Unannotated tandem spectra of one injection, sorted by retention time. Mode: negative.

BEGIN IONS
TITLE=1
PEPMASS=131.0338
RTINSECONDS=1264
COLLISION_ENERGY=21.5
59.012 5
69.063 30
69.067 91
77.010 5
85.064 12
87.044 39
98.938 6
99.924 28
113.023 8
113.925 100
131.033 16
END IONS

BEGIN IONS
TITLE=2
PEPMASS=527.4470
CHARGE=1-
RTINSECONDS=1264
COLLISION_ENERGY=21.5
54.745 1
58.606 5
59.238 1
70.423 6
70.427 2
128.165 1
334.080 1
527.447 100
END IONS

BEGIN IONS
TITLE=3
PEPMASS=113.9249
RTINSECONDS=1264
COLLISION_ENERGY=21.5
59.049 2
68.994 55
69.998 51
97.930 10
113.925 100
END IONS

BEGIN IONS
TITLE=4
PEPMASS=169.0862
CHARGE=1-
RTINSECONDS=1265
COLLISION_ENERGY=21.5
71.049 5
89.052 3
97.064 5
125.059 7
125.096 100
164.877 3
169.086 38
END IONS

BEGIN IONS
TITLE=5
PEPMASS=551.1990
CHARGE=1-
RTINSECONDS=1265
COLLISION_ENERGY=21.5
68.994 8
70.046 21
112.984 100
END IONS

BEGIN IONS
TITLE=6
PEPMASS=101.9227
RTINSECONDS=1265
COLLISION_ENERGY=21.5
99.924 100
101.923 67
END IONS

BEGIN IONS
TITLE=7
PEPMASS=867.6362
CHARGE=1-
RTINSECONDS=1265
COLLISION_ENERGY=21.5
66.620 24
68.517 20
70.574 100
70.578 34
122.368 19
158.556 19
258.069 21
564.967 21
END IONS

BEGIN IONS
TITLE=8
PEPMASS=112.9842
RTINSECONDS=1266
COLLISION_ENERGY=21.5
68.994 100
112.984 10
END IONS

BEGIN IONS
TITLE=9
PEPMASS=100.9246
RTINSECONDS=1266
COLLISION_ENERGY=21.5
99.924 31
100.925 37
100.932 100
100.966 1
END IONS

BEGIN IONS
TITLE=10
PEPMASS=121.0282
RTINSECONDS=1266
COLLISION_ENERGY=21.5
94.028 4
121.028 100
END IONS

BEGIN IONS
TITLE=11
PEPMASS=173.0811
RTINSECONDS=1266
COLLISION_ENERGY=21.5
52.034 2
59.012 7
84.973 3
99.924 9
100.932 2
111.080 48
115.919 10
116.927 9
127.112 3
129.055 4
129.090 4
129.878 7
155.035 2
173.081 100
END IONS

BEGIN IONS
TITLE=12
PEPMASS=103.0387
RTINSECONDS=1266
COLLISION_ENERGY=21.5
57.033 100
59.049 16
99.924 21
100.925 39
103.039 40
END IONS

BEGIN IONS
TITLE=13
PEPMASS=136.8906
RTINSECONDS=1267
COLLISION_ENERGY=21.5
93.033 22
136.891 100
END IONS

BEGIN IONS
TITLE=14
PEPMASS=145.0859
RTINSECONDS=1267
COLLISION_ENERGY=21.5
69.905 4
69.909 7
83.049 5
99.924 6
100.932 76
101.059 4
101.932 7
115.919 100
116.920 12
116.927 5
END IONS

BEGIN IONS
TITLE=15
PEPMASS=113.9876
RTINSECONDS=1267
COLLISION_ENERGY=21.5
57.033 3
59.049 3
68.994 100
69.998 84
97.930 27
113.988 15
END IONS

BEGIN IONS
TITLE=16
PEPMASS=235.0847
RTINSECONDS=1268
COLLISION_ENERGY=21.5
66.041 14
72.881 13
89.924 19
90.932 63
102.932 20
106.927 26
128.985 27
141.081 16
145.016 100
146.958 72
173.010 37
176.025 20
178.040 28
202.939 56
END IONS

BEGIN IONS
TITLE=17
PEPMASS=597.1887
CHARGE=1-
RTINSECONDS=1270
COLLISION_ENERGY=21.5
100.932 17
112.984 14
115.919 45
158.974 100
END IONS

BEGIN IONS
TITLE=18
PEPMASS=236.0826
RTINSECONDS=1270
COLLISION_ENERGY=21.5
91.930 25
103.919 28
145.929 12
174.009 20
176.024 74
178.040 100
190.927 11
203.940 22
204.940 22
236.083 18
END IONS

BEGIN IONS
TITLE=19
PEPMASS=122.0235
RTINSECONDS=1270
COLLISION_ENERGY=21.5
78.063 7
94.028 35
122.023 100
END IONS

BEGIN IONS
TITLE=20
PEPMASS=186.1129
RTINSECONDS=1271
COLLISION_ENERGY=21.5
125.061 2
125.096 58
127.888 2
142.094 2
142.122 3
142.897 12
158.892 16
183.820 2
186.113 100
END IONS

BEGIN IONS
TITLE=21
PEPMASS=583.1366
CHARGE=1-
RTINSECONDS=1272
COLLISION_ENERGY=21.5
54.944 14
70.905 17
70.910 47
100.932 28
115.919 69
144.922 100
156.856 14
429.502 15
END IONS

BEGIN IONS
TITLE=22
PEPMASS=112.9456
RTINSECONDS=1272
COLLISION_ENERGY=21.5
68.994 100
END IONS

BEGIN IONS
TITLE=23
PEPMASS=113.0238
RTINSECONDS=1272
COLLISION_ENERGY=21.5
68.994 100
END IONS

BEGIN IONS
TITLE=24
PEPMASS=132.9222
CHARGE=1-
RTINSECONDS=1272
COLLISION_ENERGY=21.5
100.932 8
115.919 100
116.919 4
132.922 19
END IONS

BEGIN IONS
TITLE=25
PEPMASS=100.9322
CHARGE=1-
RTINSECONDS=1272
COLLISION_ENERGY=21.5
99.924 28
100.925 33
100.932 100
100.966 1
END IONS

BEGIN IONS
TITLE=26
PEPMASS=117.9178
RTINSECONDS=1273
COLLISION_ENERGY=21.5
99.924 100
100.924 15
101.923 4
117.918 33
END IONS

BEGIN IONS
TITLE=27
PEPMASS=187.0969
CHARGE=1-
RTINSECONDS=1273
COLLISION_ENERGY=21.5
59.012 2
99.924 2
113.925 2
115.920 2
125.096 44
126.099 2
142.897 10
143.898 12
158.892 14
159.893 18
187.097 100
END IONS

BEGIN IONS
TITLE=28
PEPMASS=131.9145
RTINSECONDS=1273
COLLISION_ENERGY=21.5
70.282 6
99.924 8
100.932 6
115.919 100
END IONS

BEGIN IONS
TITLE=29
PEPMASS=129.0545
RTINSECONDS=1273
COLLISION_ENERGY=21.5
69.097 18
84.937 27
85.028 93
99.924 100
101.023 37
129.055 29
END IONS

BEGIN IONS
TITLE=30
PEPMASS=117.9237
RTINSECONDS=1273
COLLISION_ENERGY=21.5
99.924 60
100.924 10
101.923 3
117.927 100
END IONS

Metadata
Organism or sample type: Solanum lycopersicum
Acquired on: Thermo Q Exactive Plus Orbitrap
Sample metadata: extract: isopropanol/chloroform/methanol lipid extraction; strain: Moneymaker; method: C30 reversed phase, negative mode; material: roots; treatment: hypoxia (48 h waterlogging); chromatography: Reversed phase; Thermo Accucore C30 (150 x 2.1mm,2.6um)
Dataset: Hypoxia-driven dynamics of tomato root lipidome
